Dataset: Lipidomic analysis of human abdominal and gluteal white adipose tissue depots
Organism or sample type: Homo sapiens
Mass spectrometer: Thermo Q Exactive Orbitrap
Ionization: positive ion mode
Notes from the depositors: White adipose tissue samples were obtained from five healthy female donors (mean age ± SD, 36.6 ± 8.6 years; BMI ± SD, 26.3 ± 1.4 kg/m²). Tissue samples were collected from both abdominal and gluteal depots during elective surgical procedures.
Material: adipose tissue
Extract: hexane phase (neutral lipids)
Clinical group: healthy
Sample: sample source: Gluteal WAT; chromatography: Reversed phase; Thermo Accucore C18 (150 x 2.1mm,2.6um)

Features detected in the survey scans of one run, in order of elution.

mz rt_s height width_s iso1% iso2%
601.5229 187 4.0e4 21 - -
464.3592 190 1.2e6 536 - -
380.3376 190 4.4e5 19 24 -
363.3107 190 1.9e5 13 - -
289.2742 190 1.4e5 75 - -
306.3004 190 6.5e4 62 - -
747.5665 190 5.7e4 51 - -
312.3629 193 4.6e5 531 - -
427.3897 193 4.5e4 16 - -
516.3906 195 6.3e5 11 31 -
482.4061 195 5.6e5 243 30 -
336.3112 195 4.9e5 16 - -
319.2846 195 4.5e5 16 - -
341.2691 195 8.7e4 187 - -
818.7239 195 5.1e4 141 - -
337.2741 195 4.4e4 32 - -
284.3316 198 9.1e5 206 21 -
330.3371 198 2.1e5 182 26 -
352.3213 198 1.6e5 16 - -
376.2702 198 1.1e5 11 - -
730.5233 198 8.0e4 198 - -
703.5405 198 6.0e4 142 - -
422.2905 198 5.4e4 45 - -
866.7788 198 5.2e4 160 - -
466.3635 198 5.1e4 13 - -
275.2585 201 3.6e5 16 - -
313.3663 201 1.1e5 518 - -
292.2850 201 1.1e5 11 - -
615.4875 201 1.1e5 142 - -
659.5142 201 8.9e4 139 - -
320.3162 201 7.4e4 38 - -
356.3892 201 6.8e4 97 - -
251.1646 201 5.7e4 32 - -
873.7752 201 5.2e4 141 - -
371.2800 201 4.9e4 67 - -
919.8162 201 4.8e4 40 - -
702.4949 203 1.2e6 11 42 -
420.3327 203 7.6e5 539 - -
376.3065 203 2.8e5 286 - -
267.1231 203 2.0e5 11 - -
412.3062 203 1.6e5 13 - -
323.1855 203 1.2e5 14 - -
734.0205 203 5.4e4 16 - -
398.1742 203 4.9e4 32 - -
334.3317 203 4.9e4 27 - -
792.7090 203 4.7e4 72 - -
479.2623 203 4.6e4 27 - -
315.2325 206 7.4e5 8 - -
438.3798 206 7.4e5 155 29 -
472.3642 206 6.5e5 14 29 -
721.3902 206 2.1e5 11 - -
378.3217 206 1.1e5 11 - -
400.1821 206 1.1e5 440 - -
270.3160 206 8.0e4 168 - -
779.6591 206 5.4e4 40 - -
314.3422 206 5.1e4 43 - -
751.6283 206 5.0e4 24 - -
585.4776 206 4.0e4 38 - -
448.3392 209 8.1e4 176 - -
275.2010 209 4.5e4 16 - -
284.9083 209 4.0e4 22 - -
337.2354 212 1.6e6 11 - -
360.3114 212 8.6e5 11 - -
332.2800 212 4.9e5 11 - -
862.7513 212 5.2e4 147 - -
317.1153 212 5.1e4 86 - -
286.9490 212 4.9e4 30 - -
333.3003 214 1.7e5 117 - -
491.1128 214 7.8e4 174 - -
385.3792 214 5.0e4 38 - -
428.3380 217 5.5e5 11 - -
513.0955 217 5.7e4 113 - -
711.5976 217 4.7e4 102 - -
394.3534 220 5.6e5 110 - -
430.3900 220 2.2e5 24 - -
485.3614 220 1.6e5 13 - -
527.4356 220 1.6e5 123 - -
427.3580 220 7.6e4 11 - -
347.3161 220 4.3e4 30 - -
499.0797 222 7.5e4 190 - -
362.2907 225 5.1e4 48 - -
682.3643 228 2.8e5 179 44 -
425.2306 230 1.6e6 8 25 -
654.3331 230 7.1e5 133 38 9
418.3172 230 3.7e5 8 - -
384.3113 230 3.3e5 13 - -
689.4933 230 1.5e5 123 35 -
377.3268 230 1.4e5 158 - -
446.3486 230 1.2e5 19 - -
514.8790 230 8.3e4 166 - -
373.2956 230 5.5e4 32 - -
255.1959 230 5.4e4 35 - -
353.3420 233 2.3e5 13 - -
637.3061 233 1.9e5 86 42 -
398.4000 233 1.3e5 11 - -
328.3579 233 1.2e5 158 - -
646.4715 233 7.7e4 29 - -
476.3593 233 7.4e4 133 - -
545.4614 233 5.0e4 13 - -
399.1787 236 5.7e5 448 - -
350.3270 236 3.2e5 133 23 -
375.3223 236 3.1e5 152 - -
430.8542 236 5.6e4 32 - -
256.2639 238 2.3e5 19 - -
370.3687 238 7.8e4 27 - -
308.2800 238 6.2e4 198 - -
437.8760 238 6.0e4 29 - -
482.8563 238 4.8e4 46 - -
298.3473 241 1.9e5 155 - -
477.0973 241 1.0e5 283 - -
429.2618 241 7.7e4 123 - -
378.3584 241 6.1e4 80 - -
663.4545 241 5.3e4 64 - -
358.3685 244 5.8e5 90 23 -
452.3381 244 5.8e4 35 - -
396.3683 244 5.4e4 29 - -
300.2902 246 4.9e5 520 - -
554.1772 246 4.4e5 21 49 30
518.3702 246 2.5e5 11 - -
371.1019 246 1.4e5 24 - -
628.4998 246 8.6e4 125 - -
327.2170 246 7.2e4 67 - -
372.0665 246 5.7e4 16 - -
447.8459 246 5.2e4 61 - -
711.5061 249 1.3e5 88 - -
734.0211 249 6.6e4 19 - -
873.7748 249 6.5e4 37 - -
460.2940 249 6.3e4 139 - -
316.2850 249 5.4e4 13 - -
430.3901 252 2.0e5 32 - -
584.4738 252 1.6e5 203 32 -
672.5265 252 6.3e4 102 - -
317.1154 252 5.9e4 35 - -
751.6296 252 5.0e4 29 - -
407.2842 254 4.6e5 331 17 -
779.6600 254 5.8e4 16 - -
689.9949 257 1.4e5 77 - -
282.2797 257 1.0e5 134 - -
368.2203 257 1.0e5 171 - -
541.4513 257 7.4e4 86 - -
342.3735 257 6.1e4 174 - -
388.3947 257 5.6e4 19 - -
258.2070 257 4.8e4 16 - -
452.3955 260 3.2e5 136 30 -
667.4799 260 2.1e5 96 68 -
385.2105 260 1.3e5 507 - -
505.8594 260 6.2e4 37 - -
623.4538 262 3.1e5 107 79 -
645.4670 262 2.6e5 96 86 -
733.5195 262 7.3e4 115 - -
253.1803 262 5.8e4 13 - -
358.8545 262 5.7e4 56 - -
722.5944 262 5.2e4 13 - -
408.3692 265 4.0e5 53 23 -
601.4405 265 3.7e5 102 22 -
504.3243 265 3.5e5 11 - -
393.2902 265 1.6e5 19 - -
832.6367 265 1.2e5 99 - -
712.0077 265 7.9e4 102 - -
374.0637 265 7.1e4 99 - -
548.3482 265 5.3e4 11 - -
459.2668 268 5.5e5 11 - -
813.5741 268 1.3e5 90 - -
391.3423 268 8.4e4 72 - -
259.1329 268 6.5e4 80 - -
279.1806 268 6.4e4 240 - -
640.5859 268 6.2e4 232 - -
579.9293 270 2.8e5 99 37 -
385.2753 270 7.8e4 19 - -
364.3426 273 4.2e5 16 - -
557.9162 273 2.7e5 93 - -
601.9424 273 2.5e5 112 - -
347.3162 273 2.2e5 13 - -
835.5869 273 1.0e5 50 - -
385.2352 273 1.0e5 90 - -
514.8785 273 5.4e4 19 - -
624.4588 276 8.9e4 19 - -
458.4214 276 8.3e4 11 - -
342.2281 276 7.8e4 32 - -
328.0820 276 6.6e4 19 - -
338.3423 276 6.2e4 37 - -
670.5632 276 5.7e4 29 - -
579.4277 278 3.9e5 107 - -
513.3884 278 3.5e5 96 59 -
363.2933 278 2.5e5 115 - -
408.3093 278 1.5e5 72 - -
497.4251 278 8.0e4 117 - -
385.3790 278 6.5e4 27 - -
427.3900 278 6.3e4 19 - -
342.3005 278 6.2e4 69 - -
281.2116 278 6.2e4 29 - -
372.1667 278 5.9e4 152 - -
513.4186 278 5.5e4 21 - -
288.9224 281 5.4e5 555 - -
535.4015 281 4.2e5 93 65 -
557.4143 281 3.8e5 115 - -
303.2899 281 3.0e5 13 - -
325.2719 281 1.5e5 24 - -
270.2796 281 1.4e5 115 - -
415.1064 281 8.7e4 198 - -
792.6718 281 6.7e4 11 - -
304.1547 281 5.8e4 21 - -
320.3164 283 1.4e5 13 - -
346.8808 283 1.2e5 382 - -
308.2801 283 7.1e4 21 - -
545.4613 283 7.0e4 27 - -
325.2011 283 6.5e4 48 - -
363.1722 283 5.6e4 27 - -
491.3752 286 3.0e5 98 53 -
519.0435 286 2.4e5 51 - -
792.0626 286 1.7e5 72 - -
283.2271 286 7.2e4 35 - -
488.3589 286 6.7e4 29 - -
334.8761 289 1.1e5 174 - -
920.6896 289 8.1e4 77 - -
363.2522 291 2.1e5 13 - -
683.0005 291 1.8e5 59 - -
447.3486 291 1.3e5 128 - -
356.2791 291 1.1e5 16 - -
441.8881 291 8.6e4 486 - -
482.8565 291 6.5e4 37 - -
431.8588 291 6.5e4 227 - -
765.6446 291 6.5e4 243 - -
519.3742 294 3.7e5 13 - -
469.3623 294 2.8e5 24 45 -
876.6631 294 1.2e5 82 - -
577.7454 294 8.7e4 88 117 -
833.6403 294 7.5e4 21 - -
520.3336 294 6.6e4 13 - -
257.1904 294 5.8e4 24 - -
703.5087 297 1.1e6 77 - -
362.2984 297 8.9e5 16 57 -
723.5893 297 4.9e5 16 36 -
468.3583 297 3.3e5 13 - -
563.0700 297 2.1e5 69 65 -
548.3942 297 1.6e5 72 113 -
656.5311 297 1.4e5 59 - -
700.5577 297 1.3e5 72 - -
476.3076 297 8.0e4 104 - -
340.2848 299 2.9e5 13 - -
466.4113 299 8.7e4 58 - -
698.5936 299 7.0e4 40 - -
414.3215 299 6.6e4 21 - -
452.3379 299 6.3e4 21 - -
391.8299 299 6.3e4 91 - -
358.8547 299 5.9e4 16 - -
791.5614 302 2.6e5 67 44 -
533.7192 302 2.3e5 66 75 -
458.4211 302 2.1e5 19 - -
431.3843 302 1.1e5 64 - -
769.5479 305 3.3e5 80 95 -
444.4418 305 2.1e5 29 - -
814.0758 305 1.4e5 93 - -
744.5843 305 1.3e5 109 - -
524.4530 305 1.2e5 104 - -
395.3891 305 1.2e5 24 - -
412.4155 305 1.1e5 13 - -
519.7128 305 8.4e4 75 - -
792.6716 305 8.4e4 35 - -
814.5779 305 6.0e4 40 - -
747.5351 307 5.4e5 75 81 -
340.3943 307 4.7e5 118 - -
504.3685 307 1.6e5 56 66 -
788.6101 307 1.3e5 123 - -
357.3006 307 8.4e4 16 - -
783.5767 307 8.0e4 13 - -
385.8735 307 7.4e4 112 - -
725.5217 310 7.7e5 77 77 -
628.1957 310 6.7e5 16 58 43
317.3053 310 1.7e5 27 - -
704.0103 313 7.6e5 80 49 -
305.9126 313 1.7e5 411 - -
594.9478 313 1.7e5 51 - -
378.3583 313 8.8e4 61 - -
681.4955 315 1.3e6 75 76 -
422.3849 315 8.8e4 115 - -
411.1726 315 8.1e4 187 - -
267.2321 315 6.6e4 32 - -
372.1668 315 6.1e4 32 - -
571.9317 318 1.5e6 70 38 -
659.9841 318 1.1e6 78 43 -
341.3977 318 1.2e5 115 - -
637.9710 321 1.4e6 67 16 -
310.3108 321 3.6e5 25 - -
1080.7995 321 1.9e5 64 - -
328.3213 321 1.9e5 40 - -
565.4054 321 1.3e5 14 - -
612.5046 321 1.1e5 93 - -
879.7451 321 8.4e4 54 - -
670.5630 321 7.5e4 19 - -
527.9056 324 1.1e6 67 - -
1036.7732 324 2.5e5 67 55 -
1125.8291 324 9.8e4 56 - -
279.1804 324 7.3e4 27 - -
615.9579 326 1.4e6 70 13 -
593.9448 329 1.5e6 67 41 -
505.3907 329 1.5e6 64 58 -
955.5917 329 1.4e6 8 60 -
978.6675 329 8.0e5 8 - -
993.7499 329 1.5e5 67 - -
568.4790 329 1.2e5 94 - -
1168.8524 329 1.2e5 54 62 -
301.2935 329 1.1e5 593 - -
279.1595 332 1.5e6 51 15 -
422.3270 332 1.3e6 22 29 -
483.3777 332 1.1e6 62 - -
803.5442 332 7.3e5 11 50 -
454.2935 332 5.7e5 43 30 -
450.3585 332 5.2e5 24 34 -
540.4269 332 4.9e5 14 - -
948.7204 332 3.6e5 64 55 -
392.2654 332 2.7e5 134 - -
1124.8258 332 1.8e5 56 - -
480.3690 332 1.5e5 40 - -
261.1489 332 1.5e5 30 - -
473.3252 332 1.5e5 27 - -
688.4988 332 9.0e4 24 - -
862.7508 332 8.7e4 54 - -
507.1386 332 7.0e4 24 - -
352.2464 334 1.9e5 392 - -
572.9349 334 1.8e5 62 - -
458.4210 334 1.8e5 16 - -
480.4270 334 1.6e5 75 - -
840.6560 334 1.6e5 19 - -
845.6129 334 1.4e5 19 - -
659.2884 334 1.2e5 139 - -
1081.8025 334 1.2e5 72 - -
490.3753 334 9.9e4 219 - -
698.5935 334 7.0e4 56 - -
554.4790 337 5.8e5 16 36 -
461.3641 337 5.1e5 67 56 -
816.6417 337 4.6e5 59 - -
904.6943 337 4.4e5 59 54 18
504.3893 337 1.3e5 266 - -
294.2409 337 1.1e5 72 - -
528.9086 337 1.0e5 54 - -
544.4226 337 8.2e4 67 - -
257.1903 337 7.5e4 38 - -
436.3999 340 2.0e5 51 - -
341.3056 340 1.5e5 381 - -
456.1414 340 7.8e4 259 - -
370.2957 340 7.1e4 43 - -
391.8297 340 6.4e4 27 - -
259.1908 343 1.4e6 11 - -
783.5755 343 9.5e5 11 50 -
860.6679 343 5.5e5 56 50 18
430.3898 343 4.2e5 11 - -
992.7467 343 2.8e5 64 - -
518.4062 343 1.3e5 299 - -
371.1016 343 1.2e5 70 - -
262.8884 343 1.0e5 229 - -
686.4970 343 9.8e4 215 - -
478.3369 343 9.2e4 48 - -
655.5714 343 7.6e4 40 - -
451.3192 345 2.6e5 11 - -
478.1790 345 2.5e5 57 42 -
414.8684 345 9.8e4 539 - -
907.7760 345 8.9e4 62 - -
571.4614 345 8.2e4 296 - -
670.5628 345 7.3e4 32 - -
483.8793 348 5.6e5 64 48 -
824.6622 348 2.4e5 27 63 -
817.6453 348 2.3e5 59 - -
405.3005 348 1.1e5 37 - -
392.3740 351 2.3e5 13 - -
298.3110 351 1.8e5 21 - -
375.3472 351 1.5e5 38 - -
427.2828 351 1.0e5 24 - -
408.2862 351 6.0e4 24 - -
772.6155 353 5.1e5 56 46 -
829.6176 353 2.4e5 21 61 -
372.3281 356 1.1e6 8 26 -
356.9100 356 1.6e5 633 - -
386.3999 356 1.4e5 37 - -
302.1449 356 8.8e4 53 - -
342.3737 356 7.2e4 51 - -
341.2690 356 6.4e4 21 - -
728.5890 359 5.0e5 56 42 -
948.6566 359 4.7e5 8 - -
331.3210 359 1.7e5 11 - -
419.3313 359 8.7e4 13 - -
322.1864 359 7.9e4 29 - -
476.3298 361 1.5e6 59 32 -
338.3421 361 7.3e5 11 - -
375.8446 361 7.9e4 274 - -
332.2801 361 7.1e4 40 - -
270.2795 361 6.9e4 32 - -
504.3611 364 1.4e6 54 31 6
459.3030 364 1.0e6 59 30 -
702.2147 364 7.2e5 13 66 45
481.2849 364 5.2e5 48 30 -
684.5625 364 4.8e5 51 38 -
640.5366 364 3.6e5 56 39 -
497.2590 364 1.7e5 32 - -
519.3602 364 1.5e5 54 - -
490.3460 364 1.4e5 54 - -
538.1459 364 1.2e5 29 - -
432.3327 364 6.7e4 21 - -
334.8761 366 1.1e5 293 - -
457.2724 369 5.1e5 53 36 -
